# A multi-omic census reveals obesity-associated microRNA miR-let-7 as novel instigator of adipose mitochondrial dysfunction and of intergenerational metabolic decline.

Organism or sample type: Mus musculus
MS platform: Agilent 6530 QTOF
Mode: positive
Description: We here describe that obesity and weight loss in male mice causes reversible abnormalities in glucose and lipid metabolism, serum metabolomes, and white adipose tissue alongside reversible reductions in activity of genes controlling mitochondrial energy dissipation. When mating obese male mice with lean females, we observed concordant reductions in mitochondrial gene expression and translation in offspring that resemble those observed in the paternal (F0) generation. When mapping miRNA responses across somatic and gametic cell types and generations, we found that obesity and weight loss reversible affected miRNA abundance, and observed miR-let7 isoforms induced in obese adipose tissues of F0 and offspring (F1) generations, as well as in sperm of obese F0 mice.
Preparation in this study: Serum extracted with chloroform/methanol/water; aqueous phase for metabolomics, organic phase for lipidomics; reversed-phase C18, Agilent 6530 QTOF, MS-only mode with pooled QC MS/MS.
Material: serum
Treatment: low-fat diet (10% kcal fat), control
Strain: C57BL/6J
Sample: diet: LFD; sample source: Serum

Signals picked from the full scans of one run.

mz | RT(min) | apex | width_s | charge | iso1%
353.163 | 4.69 | 7.4e2 | 3 | - | -
169.087 | 4.69 | 2.3e3 | 2 | - | -
145.043 | 4.69 | 8.1e2 | 9 | - | -
156.101 | 4.70 | 3.6e3 | 2 | - | -
352.165 | 4.70 | 2.8e3 | 2 | - | -
239.131 | 4.70 | 1.5e3 | 2 | - | -
146.980 | 4.70 | 1.2e3 | 16 | - | -
132.101 | 4.71 | 3.4e3 | 2 | - | -
128.107 | 4.71 | 3.1e3 | 2 | 1 | 11
196.094 | 4.71 | 1.4e3 | 2 | - | -
207.060 | 4.71 | 1.4e3 | 7 | - | -
86.097 | 4.71 | 1.2e3 | 3 | - | -
614.338 | 4.71 | 1.2e3 | 3 | 2 | 79
991.491 | 4.71 | 8.4e2 | 2 | - | -
81.938 | 4.71 | 8.3e2 | 11 | - | -
947.565 | 4.71 | 2.7e3 | 2 | 1 | 61
195.992 | 4.71 | 7.1e2 | 9 | - | -
811.847 | 4.72 | 1.3e3 | 2 | 2 | 70
230.139 | 4.72 | 1.2e3 | 2 | - | -
439.107 | 4.72 | 9.4e2 | 2 | - | -
238.108 | 4.72 | 7.8e2 | 2 | - | -
216.124 | 4.72 | 1.8e3 | 2 | - | -
379.250 | 4.72 | 1.4e3 | 3 | - | -
740.461 | 4.72 | 1.3e3 | 2 | - | -
116.070 | 4.72 | 8.2e2 | 4 | - | -
290.160 | 4.73 | 3.2e3 | 2 | 1 | 13
328.115 | 4.73 | 2.0e3 | 3 | - | -
115.077 | 4.73 | 6.8e2 | 4 | - | -
109.101 | 4.73 | 1.7e3 | 4 | - | -
324.994 | 4.73 | 1.1e3 | 3 | - | -
178.121 | 4.73 | 9.8e2 | 5 | - | -
371.134 | 4.74 | 2.0e3 | 4 | - | -
274.180 | 4.74 | 2.3e3 | 2 | - | -
270.041 | 4.74 | 1.4e3 | 2 | - | -
167.011 | 4.74 | 8.5e2 | 6 | - | -
157.086 | 4.75 | 2.7e3 | 2 | - | -
127.111 | 4.75 | 2.1e3 | 5 | - | -
60.046 | 4.75 | 1.2e3 | 6 | - | -
144.983 | 4.75 | 2.3e3 | 29 | - | -
401.260 | 4.75 | 1.4e3 | 2 | - | -
373.105 | 4.76 | 2.2e3 | 3 | - | -
182.190 | 4.76 | 1.7e3 | 2 | - | -
204.123 | 4.76 | 1.7e3 | 3 | - | -
297.154 | 4.76 | 1.3e3 | 3 | - | -
460.169 | 4.76 | 1.1e3 | 2 | - | -
263.075 | 4.77 | 1.5e3 | 2 | - | -
461.160 | 4.77 | 1.1e3 | 3 | - | -
930.494 | 4.77 | 7.9e2 | 3 | - | -
59.061 | 4.77 | 6.8e2 | 7 | - | -
255.121 | 4.77 | 1.1e3 | 3 | - | -
701.302 | 4.77 | 8.0e2 | 1 | - | -
439.174 | 4.77 | 6.7e2 | 2 | - | -
103.956 | 4.78 | 7.2e2 | 29 | - | -
358.265 | 4.78 | 1.5e3 | 2 | - | -
352.068 | 4.78 | 7.7e2 | 3 | - | -
330.199 | 4.79 | 1.8e3 | 2 | 1 | 35
1017.147 | 4.79 | 1.8e3 | 3 | 1 | 49
402.017 | 4.79 | 1.3e3 | 3 | - | -
367.029 | 4.79 | 1.1e3 | 4 | - | -
666.102 | 4.79 | 9.9e2 | 2 | - | -
995.167 | 4.79 | 4.0e3 | 2 | 1 | 46
121.140 | 4.79 | 3.6e3 | 8 | - | -
173.025 | 4.79 | 3.3e3 | 3 | - | -
165.092 | 4.79 | 3.0e3 | 3 | 1 | 18
979.195 | 4.79 | 1.6e3 | 2 | - | -
941.237 | 4.79 | 1.4e3 | 2 | - | -
1027.107 | 4.79 | 1.2e3 | 2 | 1 | 53
105.045 | 4.79 | 8.9e2 | 3 | - | -
249.111 | 4.79 | 8.3e2 | 2 | - | -
360.023 | 4.79 | 8.2e2 | 2 | - | -
103.053 | 4.79 | 7.5e2 | 3 | - | -
326.065 | 4.79 | 7.1e2 | 2 | - | -
417.130 | 4.80 | 3.8e3 | 2 | - | -
349.063 | 4.80 | 2.7e3 | 3 | - | -
689.084 | 4.80 | 2.4e3 | 1 | 1 | 42
395.148 | 4.80 | 2.4e3 | 2 | - | -
209.117 | 4.80 | 2.3e3 | 3 | 1 | 20
1014.489 | 4.80 | 2.1e3 | 2 | 2 | 114
957.213 | 4.80 | 1.7e3 | 1 | 1 | 55
377.058 | 4.80 | 1.7e3 | 3 | - | -
125.000 | 4.80 | 1.6e3 | 2 | - | -
427.138 | 4.80 | 1.5e3 | 3 | 1 | 31
1011.135 | 4.80 | 1.2e3 | 2 | - | -
147.079 | 4.80 | 1.2e3 | 4 | - | -
1001.190 | 4.80 | 1.1e3 | 2 | - | -
972.184 | 4.80 | 9.1e2 | 1 | - | -
676.657 | 4.80 | 8.7e2 | 2 | - | -
745.200 | 4.80 | 8.5e2 | 2 | - | -
98.984 | 4.80 | 7.5e2 | 6 | - | -
505.176 | 4.80 | 8.3e2 | 2 | - | -
1013.297 | 4.81 | 1.3e3 | 2 | 2 | 76
679.128 | 4.82 | 1.7e3 | 3 | - | -
1013.543 | 4.82 | 1.3e3 | 3 | 2 | 63
943.998 | 4.82 | 1.1e3 | 3 | - | -
1007.186 | 4.82 | 1.1e3 | 3 | - | -
811.047 | 4.82 | 1.3e3 | 4 | - | -
676.045 | 4.82 | 1.1e3 | 3 | 3 | 78
675.872 | 4.82 | 1.0e3 | 3 | 3 | 139
849.359 | 4.82 | 9.9e2 | 2 | 1 | 62
841.857 | 4.82 | 6.9e2 | 4 | - | -
220.136 | 4.83 | 3.9e3 | 2 | - | -
952.435 | 4.83 | 3.8e3 | 2 | 1 | 69
629.971 | 4.83 | 3.2e3 | 2 | 3 | 117
281.175 | 4.83 | 3.1e3 | 2 | - | -
960.419 | 4.83 | 2.6e3 | 2 | 1 | 63
640.614 | 4.83 | 2.5e3 | 2 | 3 | 97
635.626 | 4.83 | 1.4e3 | 2 | 3 | 85
676.033 | 4.83 | 1.4e3 | 3 | 3 | 65
963.422 | 4.83 | 1.0e3 | 2 | 2 | 106
203.110 | 4.83 | 9.6e2 | 2 | - | -
897.945 | 4.83 | 1.9e3 | 2 | 2 | 80
966.927 | 4.83 | 1.0e3 | 2 | - | -
898.925 | 4.83 | 9.5e2 | 5 | - | -
631.302 | 4.83 | 9.5e2 | 2 | - | -
701.891 | 4.83 | 7.5e2 | 3 | - | -
701.873 | 4.84 | 1.1e3 | 3 | - | -
909.430 | 4.84 | 6.9e2 | 2 | - | -
702.032 | 4.84 | 6.7e2 | 2 | - | -
337.129 | 4.84 | 1.6e3 | 2 | - | -
1036.871 | 4.85 | 3.8e3 | 2 | - | -
76.040 | 4.85 | 1.9e3 | 2 | - | -
483.138 | 4.85 | 1.7e3 | 2 | - | -
158.959 | 4.85 | 8.4e2 | 3 | - | -
439.175 | 4.85 | 1.1e3 | 2 | - | -
983.992 | 4.86 | 4.1e3 | 2 | - | -
655.664 | 4.86 | 3.1e3 | 2 | 3 | 101
993.985 | 4.86 | 2.8e3 | 3 | 2 | 94
245.138 | 4.87 | 3.1e3 | 2 | - | -
166.085 | 4.87 | 1.1e3 | 1 | - | -
262.109 | 4.87 | 7.0e2 | 2 | - | -
120.079 | 4.87 | 1.1e3 | 2 | - | -
943.988 | 4.87 | 1.0e3 | 4 | - | -
983.342 | 4.88 | 2.8e3 | 2 | - | -
983.767 | 4.88 | 2.2e3 | 3 | - | -
983.193 | 4.88 | 2.2e3 | 4 | - | -
354.156 | 4.88 | 3.3e3 | 2 | - | -
116.071 | 4.88 | 2.7e3 | 2 | - | -
395.148 | 4.88 | 1.6e3 | 2 | - | -
304.190 | 4.89 | 3.4e3 | 2 | - | -
392.252 | 4.89 | 9.1e2 | 2 | - | -
980.902 | 4.90 | 3.7e3 | 2 | - | -
981.047 | 4.90 | 3.5e3 | 2 | - | -
76.041 | 4.90 | 2.5e3 | 2 | - | -
981.470 | 4.90 | 2.5e3 | 2 | - | -
981.602 | 4.90 | 1.6e3 | 2 | - | -
389.075 | 4.90 | 2.1e3 | 6 | - | -
247.107 | 4.93 | 1.3e3 | 2 | - | -
745.196 | 4.93 | 7.4e2 | 3 | - | -
137.132 | 4.94 | 1.4e3 | 4 | - | -
375.107 | 4.95 | 8.0e2 | 6 | - | -
837.580 | 4.95 | 6.6e2 | 2 | - | -
143.036 | 4.96 | 8.8e2 | 2 | - | -
1021.512 | 4.97 | 9.3e2 | 4 | - | -
206.080 | 4.98 | 9.3e2 | 2 | - | -
461.160 | 4.98 | 1.2e3 | 3 | - | -
1021.631 | 4.98 | 9.9e2 | 3 | - | -
304.180 | 4.99 | 1.7e3 | 1 | - | -
143.032 | 5.00 | 1.5e3 | 3 | - | -
455.083 | 5.00 | 8.9e2 | 3 | - | -
449.067 | 5.01 | 1.9e3 | 4 | 1 | 24
165.092 | 5.01 | 1.4e3 | 3 | - | -
843.204 | 5.01 | 3.2e3 | 2 | 1 | 50
827.234 | 5.01 | 2.6e3 | 2 | 1 | 37
125.000 | 5.01 | 2.0e3 | 2 | - | -
337.162 | 5.01 | 1.1e3 | 3 | - | -
851.227 | 5.01 | 9.3e2 | 2 | - | -
225.038 | 5.02 | 8.4e2 | 2 | - | -
855.222 | 5.02 | 8.1e2 | 3 | 1 | 38
77.039 | 5.03 | 1.3e3 | 3 | - | -
867.367 | 5.03 | 9.0e2 | 2 | - | -
217.050 | 5.03 | 6.7e2 | 3 | - | -
455.087 | 5.04 | 8.7e2 | 3 | - | -
505.184 | 5.05 | 1.3e3 | 2 | - | -
673.227 | 5.05 | 9.1e2 | 3 | - | -
908.018 | 5.05 | 6.9e2 | 2 | - | -
260.164 | 5.07 | 1.8e3 | 2 | - | -
381.186 | 5.08 | 8.7e2 | 3 | - | -
931.259 | 5.09 | 2.6e3 | 2 | - | -
915.283 | 5.09 | 1.8e3 | 2 | - | -
165.092 | 5.09 | 1.2e3 | 2 | - | -
169.025 | 5.09 | 8.5e2 | 2 | - | -
125.000 | 5.09 | 2.4e3 | 2 | - | -
442.180 | 5.09 | 2.2e3 | 2 | - | -
247.055 | 5.09 | 8.4e2 | 3 | - | -
290.140 | 5.09 | 7.2e2 | 2 | - | -
330.134 | 5.10 | 3.3e3 | 3 | - | -
493.092 | 5.10 | 3.0e3 | 3 | 1 | 30
137.133 | 5.10 | 1.5e3 | 3 | - | -
943.281 | 5.10 | 1.3e3 | 2 | 1 | 47
593.231 | 5.10 | 7.1e2 | 3 | - | -
499.111 | 5.11 | 1.5e3 | 3 | - | -
970.484 | 5.11 | 1.6e3 | 3 | - | -
970.695 | 5.12 | 1.1e3 | 2 | - | -
500.227 | 5.15 | 1.9e3 | 3 | 1 | 29
537.120 | 5.15 | 2.8e3 | 2 | 1 | 36
1025.326 | 5.15 | 1.8e3 | 2 | 1 | 46
124.999 | 5.15 | 1.8e3 | 2 | - | -
965.328 | 5.15 | 1.1e3 | 3 | 1 | 47
1019.308 | 5.15 | 9.6e2 | 2 | - | -
77.038 | 5.16 | 8.7e2 | 4 | - | -
543.136 | 5.16 | 2.3e3 | 3 | - | -
1031.332 | 5.16 | 1.3e3 | 2 | 1 | 54
269.064 | 5.16 | 7.2e2 | 3 | - | -
310.199 | 5.18 | 9.7e2 | 2 | - | -
332.240 | 5.18 | 7.3e2 | 2 | - | -
185.114 | 5.19 | 1.7e3 | 3 | - | -
165.090 | 5.19 | 6.7e2 | 7 | - | -
581.145 | 5.20 | 2.5e3 | 3 | 1 | 30
536.762 | 5.20 | 3.5e3 | 2 | 2 | 51
291.080 | 5.20 | 9.9e2 | 2 | - | -
587.163 | 5.21 | 3.1e3 | 3 | - | -
351.120 | 5.21 | 7.1e2 | 7 | - | -
586.295 | 5.22 | 1.5e3 | 2 | 2 | 85
121.137 | 5.22 | 9.4e2 | 3 | - | -
625.170 | 5.24 | 2.3e3 | 3 | 1 | 36
188.127 | 5.24 | 1.9e3 | 2 | - | -
158.003 | 5.26 | 9.6e2 | 10 | - | -
417.134 | 5.26 | 8.4e2 | 2 | - | -
675.215 | 5.27 | 2.8e3 | 3 | - | -
669.203 | 5.27 | 1.3e3 | 2 | - | -
151.096 | 5.28 | 1.8e3 | 2 | - | -
1000.002 | 5.28 | 1.1e3 | 2 | 2 | 89
327.117 | 5.28 | 8.7e2 | 2 | - | -
133.087 | 5.28 | 7.8e2 | 2 | - | -
1000.248 | 5.29 | 1.1e3 | 2 | - | -
182.983 | 5.30 | 7.8e2 | 3 | - | -
719.242 | 5.31 | 1.1e3 | 2 | - | -
659.598 | 5.31 | 1.1e3 | 3 | - | -
114.066 | 5.31 | 8.5e2 | 10 | - | -
395.147 | 5.32 | 9.8e2 | 3 | - | -
232.095 | 5.32 | 9.3e2 | 5 | - | -
528.223 | 5.33 | 8.9e2 | 5 | - | -
157.122 | 5.33 | 6.6e2 | 2 | - | -
741.287 | 5.34 | 2.3e3 | 3 | 1 | 42
182.987 | 5.34 | 9.1e2 | 2 | - | -
785.310 | 5.36 | 1.1e3 | 2 | 1 | 33
382.698 | 5.36 | 2.3e3 | 2 | 2 | 40
89.060 | 5.36 | 1.4e3 | 2 | - | -
165.092 | 5.36 | 1.0e3 | 2 | - | -
89.505 | 5.36 | 9.4e2 | 3 | - | -
121.169 | 5.36 | 6.8e2 | 6 | - | -
205.083 | 5.37 | 3.7e3 | 2 | 1 | 14
246.242 | 5.37 | 2.2e3 | 2 | - | -
385.172 | 5.37 | 1.4e3 | 3 | 2 | 47
165.090 | 5.37 | 8.7e2 | 3 | - | -
808.405 | 5.38 | 2.2e3 | 3 | 1 | 47
200.128 | 5.38 | 3.1e3 | 3 | - | -
404.709 | 5.38 | 2.5e3 | 2 | - | -
813.359 | 5.38 | 1.4e3 | 3 | - | -
116.070 | 5.38 | 1.1e3 | 3 | - | -
407.691 | 5.38 | 8.2e2 | 2 | - | -
346.129 | 5.39 | 1.1e3 | 2 | - | -
182.983 | 5.39 | 8.1e2 | 2 | - | -
528.230 | 5.39 | 8.0e2 | 6 | - | -
418.183 | 5.39 | 6.8e2 | 4 | - | -
426.723 | 5.39 | 1.6e3 | 2 | - | -
572.252 | 5.39 | 9.1e2 | 5 | - | -
251.090 | 5.40 | 8.4e2 | 2 | - | -
230.174 | 5.41 | 1.8e3 | 2 | - | -
252.157 | 5.41 | 2.6e3 | 2 | - | -
158.002 | 5.41 | 1.5e3 | 9 | - | -
171.149 | 5.41 | 1.4e3 | 1 | - | -
212.164 | 5.41 | 1.2e3 | 2 | - | -
89.508 | 5.42 | 1.0e3 | 4 | - | -
151.110 | 5.42 | 8.1e2 | 2 | - | -
241.179 | 5.43 | 1.8e3 | 2 | - | -
281.170 | 5.43 | 1.2e3 | 2 | - | -
147.077 | 5.43 | 7.4e2 | 3 | - | -
133.086 | 5.44 | 3.1e3 | 2 | - | -
77.039 | 5.44 | 2.8e3 | 2 | - | -
209.117 | 5.44 | 2.0e3 | 2 | - | -
89.060 | 5.44 | 1.9e3 | 2 | - | -
593.230 | 5.47 | 1.1e3 | 3 | - | -
844.425 | 5.47 | 1.1e3 | 2 | 2 | 75
455.104 | 5.47 | 7.3e2 | 2 | - | -
585.271 | 5.48 | 2.1e3 | 2 | - | -
793.337 | 5.49 | 1.4e3 | 1 | - | -
93.069 | 5.49 | 1.1e3 | 4 | - | -
325.070 | 5.49 | 7.6e2 | 2 | - | -
122.061 | 5.49 | 2.4e3 | 3 | - | -
155.053 | 5.50 | 7.2e2 | 3 | - | -
202.143 | 5.51 | 4.0e3 | 2 | - | -
263.087 | 5.51 | 3.6e3 | 2 | - | -
241.108 | 5.51 | 2.0e3 | 2 | - | -
114.126 | 5.51 | 9.9e2 | 2 | - | -
156.138 | 5.51 | 7.1e2 | 1 | - | -
258.134 | 5.52 | 3.7e3 | 2 | - | -
205.087 | 5.52 | 1.3e3 | 2 | - | -
159.081 | 5.52 | 7.2e2 | 2 | - | -
209.116 | 5.53 | 2.7e3 | 6 | - | -
147.077 | 5.53 | 1.1e3 | 5 | - | -
190.086 | 5.53 | 1.9e3 | 2 | - | -
439.173 | 5.54 | 7.5e2 | 3 | - | -
89.060 | 5.54 | 1.7e3 | 7 | - | -
207.066 | 5.54 | 1.4e3 | 2 | - | -
122.963 | 5.54 | 7.5e2 | 23 | - | -
623.245 | 5.55 | 2.5e3 | 2 | - | -
103.052 | 5.55 | 7.8e2 | 3 | - | -
285.135 | 5.56 | 1.3e3 | 1 | - | -
203.071 | 5.57 | 1.5e3 | 2 | - | -
105.044 | 5.57 | 8.2e2 | 8 | - | -
667.270 | 5.57 | 1.1e3 | 1 | - | -
351.139 | 5.58 | 3.9e3 | 4 | 1 | 26
97.968 | 5.59 | 6.6e2 | 28 | - | -
395.166 | 5.61 | 2.9e3 | 2 | - | -
511.314 | 5.61 | 8.5e2 | 3 | - | -
573.268 | 5.62 | 3.3e3 | 2 | 1 | 28
535.311 | 5.62 | 1.9e3 | 2 | - | -
294.138 | 5.62 | 7.4e2 | 5 | - | -
601.317 | 5.62 | 4.0e3 | 2 | 1 | 37
439.193 | 5.62 | 1.9e3 | 2 | - | -
358.126 | 5.63 | 3.3e3 | 2 | - | -
434.237 | 5.63 | 3.2e3 | 2 | 1 | 20
249.111 | 5.63 | 1.2e3 | 5 | - | -
211.134 | 5.63 | 1.1e3 | 3 | - | -
229.144 | 5.63 | 1.0e3 | 2 | - | -
579.334 | 5.63 | 7.0e2 | 1 | - | -
478.266 | 5.64 | 2.2e3 | 2 | - | -
684.415 | 5.64 | 1.3e3 | 2 | - | -
407.174 | 5.64 | 9.8e2 | 3 | - | -
277.144 | 5.64 | 8.5e2 | 5 | - | -
367.175 | 5.65 | 1.3e3 | 4 | - | -
522.292 | 5.65 | 1.2e3 | 2 | 1 | 37
235.098 | 5.65 | 1.7e3 | 2 | - | -
571.254 | 5.65 | 7.6e2 | 4 | - | -
202.144 | 5.66 | 3.5e3 | 2 | - | -
191.104 | 5.66 | 2.5e3 | 3 | - | -
169.121 | 5.66 | 1.6e3 | 4 | - | -
109.100 | 5.66 | 7.1e2 | 3 | - | -
151.110 | 5.66 | 6.9e2 | 9 | - | -
249.114 | 5.68 | 1.0e3 | 2 | - | -
130.049 | 5.68 | 8.3e2 | 2 | - | -
465.283 | 5.68 | 1.1e3 | 1 | - | -
149.023 | 5.68 | 8.9e2 | 3 | - | -
359.202 | 5.68 | 8.0e2 | 3 | - | -
314.305 | 5.69 | 1.1e3 | 2 | - | -
209.081 | 5.69 | 1.0e3 | 2 | - | -
441.298 | 5.69 | 7.7e2 | 3 | - | -
943.990 | 5.70 | 8.8e2 | 13 | - | -
105.954 | 5.70 | 9.8e2 | 7 | - | -
125.987 | 5.71 | 1.4e3 | 4 | - | -
391.285 | 5.71 | 1.0e3 | 2 | - | -
355.261 | 5.71 | 2.4e3 | 3 | 1 | 36
271.155 | 5.71 | 1.1e3 | 2 | - | -
527.227 | 5.71 | 7.5e2 | 11 | - | -
483.198 | 5.71 | 7.0e2 | 6 | - | -
230.247 | 5.72 | 3.1e3 | 2 | - | -
355.264 | 5.72 | 2.3e3 | 2 | 1 | 38
121.137 | 5.72 | 1.7e3 | 4 | - | -
342.261 | 5.72 | 6.7e2 | 2 | - | -
101.076 | 5.73 | 1.1e3 | 7 | - | -
147.078 | 5.73 | 8.5e2 | 1 | - | -
237.051 | 5.73 | 7.6e2 | 1 | - | -
290.269 | 5.73 | 4.0e3 | 2 | 1 | 24
534.317 | 5.73 | 3.5e3 | 3 | - | -
224.128 | 5.73 | 1.0e3 | 3 | - | -
508.306 | 5.74 | 8.0e2 | 3 | - | -
512.331 | 5.74 | 4.1e3 | 3 | - | -
223.985 | 5.75 | 8.4e2 | 4 | - | -
125.985 | 5.75 | 9.2e2 | 3 | - | -
227.130 | 5.75 | 8.0e2 | 3 | - | -
393.152 | 5.76 | 1.3e3 | 2 | - | -
342.171 | 5.76 | 9.0e2 | 3 | - | -
121.169 | 5.76 | 8.4e2 | 2 | - | -
388.198 | 5.76 | 7.8e2 | 1 | - | -
320.188 | 5.76 | 2.1e3 | 3 | - | -
328.321 | 5.77 | 1.0e3 | 1 | - | -
437.182 | 5.77 | 9.4e2 | 2 | - | -
185.114 | 5.77 | 8.2e2 | 5 | - | -
249.113 | 5.77 | 7.2e2 | 3 | - | -
136.048 | 5.78 | 7.5e2 | 12 | - | -
106.087 | 5.79 | 8.9e2 | 7 | - | -
320.185 | 5.79 | 2.3e3 | 5 | 1 | 30
89.507 | 5.79 | 1.7e3 | 14 | - | -
272.258 | 5.79 | 7.9e2 | 3 | - | -
81.521 | 5.79 | 7.7e2 | 12 | - | -
158.003 | 5.79 | 6.9e2 | 5 | - | -
200.237 | 5.81 | 2.1e3 | 2 | - | -
420.317 | 5.81 | 8.5e2 | 3 | - | -
141.958 | 5.82 | 2.8e3 | 34 | - | -
114.066 | 5.83 | 1.6e3 | 21 | - | -
213.150 | 5.83 | 9.3e2 | 3 | - | -
223.167 | 5.83 | 9.1e2 | 3 | - | -
121.138 | 5.84 | 1.7e3 | 4 | - | -
228.159 | 5.84 | 1.4e3 | 2 | - | -
182.983 | 5.84 | 1.9e3 | 23 | - | -
332.209 | 5.84 | 1.3e3 | 12 | - | -
276.161 | 5.85 | 1.5e3 | 4 | - | -
288.178 | 5.85 | 9.3e2 | 4 | - | -
100.158 | 5.85 | 6.7e2 | 3 | - | -
272.259 | 5.85 | 2.5e3 | 2 | - | -
125.986 | 5.85 | 1.2e3 | 21 | - | -
136.048 | 5.85 | 9.1e2 | 15 | - | -
483.202 | 5.86 | 7.5e2 | 6 | - | -
337.166 | 5.86 | 7.3e2 | 4 | - | -
389.270 | 5.86 | 1.0e3 | 2 | - | -
242.283 | 5.87 | 9.2e2 | 2 | - | -
355.266 | 5.87 | 8.7e2 | 2 | - | -
373.274 | 5.87 | 2.7e3 | 3 | 1 | 35
344.293 | 5.88 | 3.0e3 | 2 | - | -
